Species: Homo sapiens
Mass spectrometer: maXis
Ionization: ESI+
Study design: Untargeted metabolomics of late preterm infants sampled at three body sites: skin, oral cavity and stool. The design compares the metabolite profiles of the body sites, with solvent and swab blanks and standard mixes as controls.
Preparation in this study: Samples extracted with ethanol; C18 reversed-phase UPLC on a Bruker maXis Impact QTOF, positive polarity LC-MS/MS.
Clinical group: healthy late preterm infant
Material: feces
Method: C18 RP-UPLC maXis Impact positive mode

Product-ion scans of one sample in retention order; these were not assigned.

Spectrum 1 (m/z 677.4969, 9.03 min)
mz,intensity
117.091,7
175.134,8
337.105,52
338.110,9
365.137,100
366.140,19
675.453,3

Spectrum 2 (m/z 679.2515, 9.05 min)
mz,intensity
108.086,3
117.090,4
337.106,47
338.108,10
365.136,100
366.139,25

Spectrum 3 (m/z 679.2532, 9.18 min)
mz,intensity
337.104,46
338.108,10
365.136,100
366.140,22
538.524,6

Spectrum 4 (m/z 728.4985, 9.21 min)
mz,intensity
117.092,5
157.103,2
157.124,1
175.134,5
176.138,1
184.074,4
186.124,3
215.147,1
233.174,1
313.197,1
331.207,1
389.251,4
390.253,1
447.296,3
448.302,2
505.334,4
506.341,1
563.376,3
621.423,3
679.462,2
724.969,2
725.422,1
725.498,14
725.834,18
726.168,12
726.503,5
726.838,2
728.500,100

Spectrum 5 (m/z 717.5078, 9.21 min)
mz,intensity
99.081,19
115.075,23
117.092,87
157.103,27
157.123,35
175.133,88
184.074,100
186.126,41
233.175,34
313.202,33
331.211,33
371.243,29
380.250,19
389.253,69
409.268,22
438.288,33
447.293,74
448.302,20
467.308,23
496.332,23
505.333,72
506.346,20
525.353,20
563.376,57
564.387,22
621.418,50
679.458,53
680.471,22

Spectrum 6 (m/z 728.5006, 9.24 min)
mz,intensity
101.098,1
115.075,1
117.091,4
157.104,2
175.133,3
184.075,3
186.126,2
233.175,2
331.206,1
337.105,3
389.250,3
390.258,1
447.292,4
448.299,1
505.336,4
506.342,1
561.361,1
563.375,4
564.383,1
621.418,2
622.429,1
679.462,2
725.498,13
725.834,13
726.169,9
726.500,5
726.838,1
728.499,100

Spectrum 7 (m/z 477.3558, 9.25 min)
mz,intensity
337.105,4
475.306,4
477.355,100

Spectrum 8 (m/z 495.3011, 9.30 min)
mz,intensity
184.075,3
492.371,2
493.389,1
495.300,100

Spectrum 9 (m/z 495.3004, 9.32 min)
mz,intensity
264.272,6
495.302,100

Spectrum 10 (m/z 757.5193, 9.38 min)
mz,intensity
117.090,4
157.102,3
175.133,4
184.074,44
186.124,3
215.146,2
233.175,3
331.216,2
389.254,3
390.253,2
445.233,2
447.292,4
505.331,4
563.375,3
621.419,3
679.463,3
737.495,2
754.496,2
755.515,2
755.566,2
757.520,100

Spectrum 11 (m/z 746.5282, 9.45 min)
mz,intensity
81.032,20
99.080,29
115.076,72
117.090,88
157.104,35
157.122,36
175.134,89
184.073,73
186.124,33
233.174,64
313.200,30
331.210,37
387.234,21
389.251,94
390.255,24
445.279,26
447.293,100
505.335,77
506.339,29
561.361,21
563.376,69
564.382,38
621.418,60
622.422,23
679.461,60
680.463,26
737.498,32
738.505,27

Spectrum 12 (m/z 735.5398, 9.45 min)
mz,intensity
87.044,13
99.081,7
101.097,6
108.085,16
115.075,15
117.090,31
137.105,6
157.123,13
175.132,22
184.074,79
185.077,7
233.176,16
264.269,22
265.251,11
272.262,8
282.279,59
283.285,17
300.291,27
301.294,6
536.506,23
537.495,6
554.514,100
555.517,38
556.521,6
566.552,10
572.524,42
573.527,20
574.525,6
